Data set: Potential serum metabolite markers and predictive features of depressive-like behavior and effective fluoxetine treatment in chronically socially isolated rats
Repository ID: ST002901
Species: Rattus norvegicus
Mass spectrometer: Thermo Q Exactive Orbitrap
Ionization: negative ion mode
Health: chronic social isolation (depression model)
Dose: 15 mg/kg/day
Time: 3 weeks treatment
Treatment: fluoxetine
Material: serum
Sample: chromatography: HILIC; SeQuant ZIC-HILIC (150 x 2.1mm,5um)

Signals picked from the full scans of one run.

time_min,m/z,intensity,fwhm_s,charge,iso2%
0.20,89.028,4.7e4,21,-,-
0.44,137.026,1.4e4,21,-,-
0.50,138.032,3.4e4,22,-,-
0.56,89.030,8.9e3,29,-,-
0.85,96.960,1.8e5,10,-,-
0.91,79.957,2.5e5,17,-,-
0.91,121.011,1.1e5,20,-,-
0.91,141.017,6.7e4,17,-,-
0.96,162.983,5.9e5,17,-,-
0.96,195.103,4.2e5,17,-,-
0.96,299.259,1.4e5,13,-,-
0.96,183.103,1.2e5,20,-,-
0.96,118.006,2.3e4,24,-,-
1.02,132.869,6.1e5,13,-,-
1.02,367.213,5.7e5,10,-,-
1.02,87.009,4.6e5,17,-,-
1.02,231.932,3.7e5,17,-,-
1.02,153.057,3.6e5,20,-,-
1.02,134.866,3.4e5,13,-,-
1.02,157.067,3.3e5,20,-,-
1.02,86.000,3.2e5,10,-,-
1.02,121.031,3.0e5,30,-,-
1.02,158.083,2.9e5,20,-,-
1.02,167.072,2.8e5,20,-,-
1.02,179.055,2.7e5,20,-,-
1.02,145.052,2.7e5,20,-,-
1.02,477.323,2.0e5,24,-,-
1.02,137.098,1.9e5,17,-,-
1.02,257.176,1.9e5,24,-,-
1.02,435.275,1.8e5,13,-,-
1.02,169.088,1.4e5,17,-,-
1.02,136.865,1.4e5,17,-,-
1.02,185.083,1.3e5,24,-,-
1.02,130.089,1.2e5,24,-,-
1.02,237.113,1.0e5,20,-,-
1.02,161.046,9.2e4,13,-,-
1.02,79.955,7.6e4,17,-,-
1.02,141.093,7.1e4,30,-,-
1.02,155.073,6.9e4,24,-,-
1.02,255.124,6.7e4,20,-,-
1.02,263.129,6.5e4,17,-,-
1.02,122.026,6.3e4,20,-,-
1.02,197.119,6.0e4,13,-,-
1.02,151.052,4.6e4,13,-,-
1.07,160.843,5.9e5,13,-,-
1.07,162.840,5.3e5,13,-,-
1.07,103.041,4.6e5,17,-,-
1.07,66.010,3.6e5,10,-,-
1.07,116.909,3.5e5,17,-,-
1.07,126.937,3.4e5,17,-,-
1.07,118.905,3.3e5,17,-,-
1.07,885.550,3.0e5,10,1,-
1.07,291.066,2.8e5,10,-,-
1.07,92.035,2.8e5,17,-,-
1.07,96.010,2.1e5,13,-,-
1.07,128.934,2.0e5,17,-,-
1.07,345.051,1.6e5,17,-,-
1.07,75.009,1.5e5,17,-,-
1.07,131.036,1.5e5,10,-,-
1.07,135.972,1.5e5,13,-,-
1.07,120.903,1.0e5,17,-,-
1.07,857.520,9.1e4,10,-,-
1.07,128.037,8.3e4,20,-,-
1.07,117.021,6.4e4,20,-,-
1.07,372.070,5.9e4,17,-,-
1.13,134.896,3.3e5,17,-,-
1.13,166.016,6.8e4,17,-,-
1.13,119.948,4.8e4,14,-,-
1.19,141.130,6.0e5,10,-,-
1.19,138.021,4.1e5,14,-,-
1.19,281.099,1.5e5,17,-,-
1.19,146.967,1.5e5,17,-,-
1.19,172.041,1.1e5,20,-,-
1.19,254.080,6.5e4,14,-,-
1.19,138.032,5.3e4,24,-,-
1.19,219.107,4.0e4,24,-,-
1.19,141.925,2.5e4,20,-,-
1.19,118.017,2.3e4,20,-,-
1.24,335.223,5.4e5,13,-,-
1.24,157.088,4.4e5,10,-,-
1.24,187.135,3.9e5,13,-,-
1.24,281.012,3.4e5,13,1,-
1.24,181.088,3.0e5,10,-,-
1.24,255.161,1.5e5,13,-,-
1.24,137.098,4.6e4,13,-,-
1.24,62.985,1.3e4,14,-,-
1.30,271.228,5.4e5,10,-,-
1.30,159.104,3.3e5,14,-,-
1.30,195.031,2.3e5,10,-,-
1.30,171.067,1.8e5,14,-,-
1.30,215.130,1.7e5,10,-,-
1.30,227.130,1.6e5,13,-,-
1.30,299.259,1.1e5,14,-,-
1.30,125.930,7.8e4,17,-,-
1.30,208.065,2.4e4,13,-,-
1.30,154.016,2.4e4,24,-,-
1.36,201.114,5.9e5,13,-,-
1.36,103.040,5.6e5,10,-,-
1.36,437.291,5.5e5,13,-,-
1.36,199.135,5.2e5,27,-,-
1.36,143.073,4.0e5,10,-,-
1.36,391.285,4.0e5,10,-,-
1.36,199.098,2.6e5,10,-,-
1.36,163.041,2.5e5,26,-,-
1.36,225.114,2.4e5,13,-,-
1.36,116.930,2.2e5,30,-,-
1.36,145.088,2.2e5,13,-,-
1.36,60.246,1.8e5,13,-,-
1.36,183.103,1.6e5,17,-,-
1.36,414.213,1.3e5,14,-,-
1.36,179.072,1.2e5,13,-,-
1.36,375.218,9.4e4,10,-,-
1.36,121.011,8.8e4,13,-,-
1.36,122.026,6.4e4,13,-,-
1.36,267.124,6.0e4,13,-,-
1.36,149.026,5.7e4,13,-,-
1.36,269.140,5.0e4,13,-,-
1.36,194.083,4.6e4,13,-,-
1.36,251.129,4.4e4,13,-,-
1.36,299.186,3.8e4,13,-,-
1.36,193.088,3.7e4,30,-,-
1.36,353.234,3.5e4,13,-,-
1.36,134.001,3.4e4,13,-,-
1.36,79.956,2.5e4,14,-,-
1.41,103.038,4.6e5,7,-,-
1.41,127.041,1.9e5,20,-,-
1.41,367.213,1.5e5,13,-,-
1.41,152.036,1.2e5,10,-,-
1.41,215.093,8.3e4,33,-,-
1.41,447.314,6.8e4,10,-,-
1.41,204.031,5.3e4,13,-,-
1.41,297.171,5.2e4,10,-,-
1.41,94.006,3.3e4,20,-,-
1.47,134.866,1.9e5,20,-,-
1.47,136.864,7.2e4,39,-,-
1.52,161.083,5.4e5,20,-,-
1.52,121.031,4.0e5,16,-,-
1.52,132.869,3.4e5,20,-,-
1.52,73.030,1.0e5,20,-,-
1.58,120.902,3.9e5,13,-,-
1.58,126.937,3.7e5,33,-,-
1.58,156.068,3.6e5,16,-,-
1.58,143.036,3.1e5,16,-,-
1.58,128.037,2.7e5,13,-,-
1.58,186.046,2.7e5,23,-,-
1.63,212.003,4.1e5,16,-,-
1.63,89.030,4.1e5,26,-,-
1.63,160.898,1.8e5,16,-,-
1.63,162.895,1.6e5,19,-,-
1.63,72.993,1.5e5,16,-,-
1.68,230.104,3.1e5,23,-,-
1.68,197.809,1.3e5,29,-,-
1.68,136.893,7.8e4,29,-,-
1.68,162.024,7.0e4,23,-,-
1.74,245.049,5.6e5,13,-,-
1.74,160.063,3.4e5,10,-,-
1.74,267.108,3.1e5,10,-,-
1.74,134.896,2.0e5,36,-,-
1.74,195.812,6.5e4,10,-,-
1.74,231.932,5.3e4,58,-,-
1.79,337.039,5.1e5,13,-,-
1.79,188.950,2.4e5,20,-,-
1.79,231.068,2.3e5,13,-,-
1.79,293.106,2.3e5,10,-,-
1.79,100.935,2.1e5,43,-,-
1.79,75.009,1.9e5,42,-,-
1.79,221.086,1.7e5,16,-,-
1.79,221.013,1.5e5,20,-,-
1.79,83.025,1.1e5,16,-,-
1.79,147.013,1.0e5,13,-,-
1.79,155.875,2.7e4,13,-,-
1.85,389.091,4.2e5,13,-,-
1.85,89.003,3.2e5,20,-,-
1.85,216.088,2.0e5,10,-,-
1.85,101.026,1.5e5,13,-,-
1.85,115.922,7.6e4,39,-,-
1.90,230.013,8.7e4,10,-,-
1.90,219.052,4.5e4,19,-,-
1.95,115.005,2.4e5,13,-,-
1.95,238.018,1.3e5,13,-,-
2.01,192.982,5.0e5,13,-,-
2.01,231.033,3.6e5,16,-,-
2.01,116.986,1.6e5,13,-,-
2.01,243.033,1.6e5,19,-,-
2.01,373.133,1.2e5,16,-,-
2.01,429.195,9.7e4,16,-,-
2.01,73.046,9.7e4,16,-,-
2.01,117.006,9.7e4,10,-,-
2.01,80.966,9.6e4,16,-,-
2.01,117.013,9.6e4,13,-,-
2.01,191.003,9.2e4,13,-,-
2.01,177.024,8.6e4,13,-,-
2.01,353.034,8.5e4,26,-,-
2.01,289.038,7.7e4,19,-,-
2.01,203.002,6.1e4,13,-,-
2.06,257.028,4.5e5,16,1,-
2.06,172.955,3.1e5,13,-,-
2.06,216.945,2.9e5,16,-,-
2.06,152.987,2.1e5,13,-,-
2.06,324.000,2.1e5,45,1,14
2.06,99.010,1.6e5,13,-,-
2.06,247.028,1.4e5,29,-,-
2.06,236.096,1.1e5,16,-,-
2.06,482.294,9.3e4,16,1,-
2.06,191.998,8.8e4,13,-,-
2.06,274.039,7.1e4,16,-,-
2.06,261.042,4.5e4,13,-,-
2.06,175.026,4.1e4,16,-,-
2.11,257.947,6.1e4,16,-,-
2.17,250.072,5.7e5,16,1,-
2.17,91.004,3.9e5,114,-,-
2.17,89.047,2.3e5,32,-,-
2.17,653.301,8.9e4,13,-,-
2.17,248.056,8.6e4,13,-,-
2.17,182.875,4.2e4,23,-,-
2.17,278.923,3.3e4,29,-,-
2.22,582.328,2.6e5,13,-,-
2.22,74.025,1.9e5,10,-,-
2.22,464.301,1.6e5,10,1,-
2.22,190.036,9.3e4,20,-,-
2.22,158.902,7.0e4,16,-,-
2.22,201.998,5.0e4,26,-,-
2.22,162.024,3.6e4,20,-,-
2.22,280.920,3.1e4,42,-,-
2.28,144.031,1.1e5,13,-,-
2.28,309.008,7.5e4,16,-,-
2.28,231.068,4.9e4,20,-,-
2.28,114.937,2.0e4,20,-,-
2.33,279.072,3.5e5,13,-,-
2.33,216.981,1.7e5,13,-,-
2.33,99.046,1.1e5,13,-,-
2.33,216.088,4.5e4,16,-,-
2.33,248.023,2.8e4,13,-,-
2.33,385.150,2.0e4,23,-,-
2.38,157.902,5.3e5,23,-,-
2.38,180.880,3.6e5,26,-,-
2.38,96.961,2.5e5,13,-,-
2.38,135.046,2.4e5,10,-,-
2.38,131.073,2.0e5,16,-,-
2.38,89.003,1.5e5,62,-,-
2.38,190.052,1.1e5,13,-,-
2.38,249.080,7.4e4,13,-,-
2.38,125.930,4.6e4,52,-,-
2.38,199.806,3.4e4,69,-,-
2.38,138.057,3.1e4,26,-,-
2.38,199.882,2.9e4,13,-,-
2.38,134.001,2.5e4,69,-,-
2.38,60.975,2.3e4,13,-,-
2.44,217.053,2.6e5,16,-,-
2.44,231.033,2.5e5,10,-,-
2.44,89.048,1.6e5,13,-,-
2.44,165.041,1.3e5,10,-,-
2.44,79.957,1.1e5,13,-,-
2.44,197.809,9.1e4,30,-,-
2.44,119.051,8.1e4,10,-,-
2.44,206.997,6.0e4,16,-,-
2.44,193.018,5.7e4,20,-,-
2.44,105.962,4.2e4,16,-,-
2.44,114.021,3.9e4,23,-,-
2.49,118.024,3.8e5,20,-,-
2.49,215.104,1.9e5,13,-,-
2.49,202.073,1.8e5,13,-,-
2.49,108.047,1.4e5,10,-,-
2.49,259.130,1.4e5,13,-,-
2.49,116.052,1.0e5,20,-,-
2.49,119.036,9.2e4,10,-,-
2.49,169.019,9.0e4,10,-,-
2.49,239.060,8.3e4,13,-,-
2.49,195.811,5.6e4,30,-,-
2.49,262.017,2.9e4,13,-,-
2.49,290.070,2.6e4,13,-,-
2.49,99.927,2.5e4,26,-,-
2.49,185.119,1.9e4,26,-,-
2.55,146.047,4.4e5,13,-,-
2.55,134.896,3.1e5,26,-,-
2.55,262.987,9.9e4,16,-,-
2.55,136.893,8.2e4,23,-,-
2.55,179.039,5.3e4,20,-,-
2.55,188.036,4.9e4,16,-,-
2.55,98.026,4.5e4,13,-,-
2.60,635.453,2.6e5,13,1,-
2.60,210.024,1.9e5,13,-,-
2.60,496.274,1.6e5,20,1,-
2.60,102.021,1.4e5,23,-,-
2.60,356.154,7.8e4,13,-,-
2.60,218.067,7.5e4,13,-,-
2.60,172.041,3.1e4,43,-,-
2.60,144.068,2.8e4,75,-,-
2.60,154.997,2.8e4,20,-,-
2.66,263.044,4.6e5,13,-,-
2.66,317.099,2.5e5,13,-,-
2.66,218.013,1.9e5,20,-,-
2.66,605.406,1.7e5,13,-,-
2.66,233.103,1.5e5,26,-,-
2.66,670.418,1.1e5,13,-,-
2.66,204.088,1.1e5,20,-,-
2.66,538.320,9.8e4,20,-,-
2.66,345.102,8.9e4,13,-,-
2.66,433.057,7.6e4,10,-,-
2.66,111.021,6.4e4,26,-,-
2.66,395.008,5.4e4,17,-,-
2.71,142.052,6.0e5,20,1,-
2.71,642.386,2.9e5,13,1,-
2.71,745.421,2.6e5,10,-,-
2.71,102.057,1.5e5,16,-,-
2.71,117.057,1.4e5,33,-,-
2.71,125.026,7.0e4,13,-,-
2.77,615.367,4.0e5,13,1,26
2.77,137.037,3.6e5,10,-,-
2.77,252.088,3.6e5,10,-,-
2.77,189.058,2.9e5,13,-,-
2.77,577.375,2.8e5,13,1,-
2.77,174.078,2.6e5,16,-,-
2.77,177.041,2.3e5,13,-,-
2.77,71.014,2.3e5,26,-,-
2.77,168.068,2.0e5,16,-,-
2.77,105.020,1.4e5,20,-,-
2.77,124.078,1.4e5,16,-,-
2.77,203.057,1.3e5,23,-,-
2.77,271.130,1.2e5,13,-,-
2.77,242.013,1.1e5,13,-,-
2.77,80.966,1.1e5,16,-,-
2.77,145.052,8.8e4,30,-,-
2.77,205.072,7.9e4,23,-,-
2.77,203.998,7.2e4,20,-,-
2.77,159.031,5.4e4,10,-,-
2.77,699.433,4.8e4,13,-,-
2.77,288.000,4.7e4,16,-,-
2.77,122.062,4.6e4,13,-,-
2.77,249.098,4.3e4,39,-,-
2.77,260.023,4.0e4,13,-,-
2.77,159.067,3.8e4,33,-,-
2.77,309.101,3.0e4,23,-,-
2.77,99.010,2.5e4,16,-,-
2.77,303.108,2.4e4,23,-,-
2.77,126.021,1.6e4,30,-,-
2.82,243.064,3.8e5,13,-,-
2.82,219.069,2.8e5,20,-,-
2.82,234.062,2.0e5,13,-,-
2.82,202.073,1.9e5,13,-,-
2.82,400.050,1.7e5,13,-,-
2.82,503.084,1.6e5,13,-,-
2.82,161.023,1.0e5,16,-,-
2.82,398.101,9.0e4,13,-,-
2.82,853.405,8.6e4,13,-,-
2.82,334.133,8.5e4,16,-,-
2.82,151.041,8.2e4,62,-,-
2.82,549.343,5.4e4,13,-,-
2.82,138.032,4.4e4,23,-,-
2.82,162.840,4.3e4,36,-,-
2.82,160.843,4.0e4,36,-,-
2.82,237.062,4.0e4,32,-,-
2.82,223.065,3.1e4,10,-,-
2.82,232.993,2.9e4,49,-,-
2.82,109.031,2.0e4,26,-,-
2.82,282.936,2.0e4,32,-,-
2.82,190.045,1.6e4,23,-,-
2.88,120.040,5.1e5,20,-,-
2.88,494.258,4.0e5,16,1,-
2.88,347.117,3.9e5,16,1,-
2.88,611.069,3.7e5,13,-,-
2.88,680.403,2.4e5,10,-,-
2.88,208.065,1.9e5,16,-,-
2.88,253.093,1.9e5,16,-,-
2.88,153.020,1.8e5,16,-,-
2.88,200.021,1.6e5,13,-,-
2.88,708.433,1.4e5,13,-,-
2.88,247.028,9.4e4,13,-,-
2.88,246.992,6.7e4,20,-,-
2.88,146.062,6.0e4,13,-,-
2.88,149.062,5.6e4,16,-,-
2.88,254.013,5.5e4,13,-,-
2.88,352.123,4.9e4,13,-,-
2.88,156.031,4.2e4,13,-,-
2.88,127.998,3.2e4,16,-,-
2.88,527.297,2.4e4,16,-,-
2.93,134.039,4.9e5,16,1,-
2.93,133.031,3.5e5,16,-,-
2.93,456.060,3.1e5,13,-,-
2.93,593.344,2.5e5,13,-,-
2.93,178.028,2.1e5,16,-,-
2.93,128.031,1.9e5,13,-,-
2.93,279.060,1.7e5,19,-,-
2.93,164.013,1.2e5,19,-,-
2.93,426.050,1.1e5,10,-,-
2.93,292.122,9.5e4,20,-,-
2.93,128.030,8.9e4,16,-,-
2.93,108.047,8.3e4,20,-,-
2.93,68.253,6.5e4,13,-,-
2.93,739.321,6.3e4,10,-,-
2.93,232.976,6.3e4,20,-,-
2.93,459.107,5.3e4,10,-,-
2.93,128.075,4.5e4,19,-,-
2.93,199.008,2.6e4,13,-,-
2.93,273.978,2.6e4,23,-,-
2.93,174.042,2.3e4,23,-,-
2.93,82.030,2.2e4,52,-,-
2.93,90.020,1.6e4,42,-,-
2.99,162.057,2.5e5,10,-,-
2.99,484.001,2.1e5,13,-,-
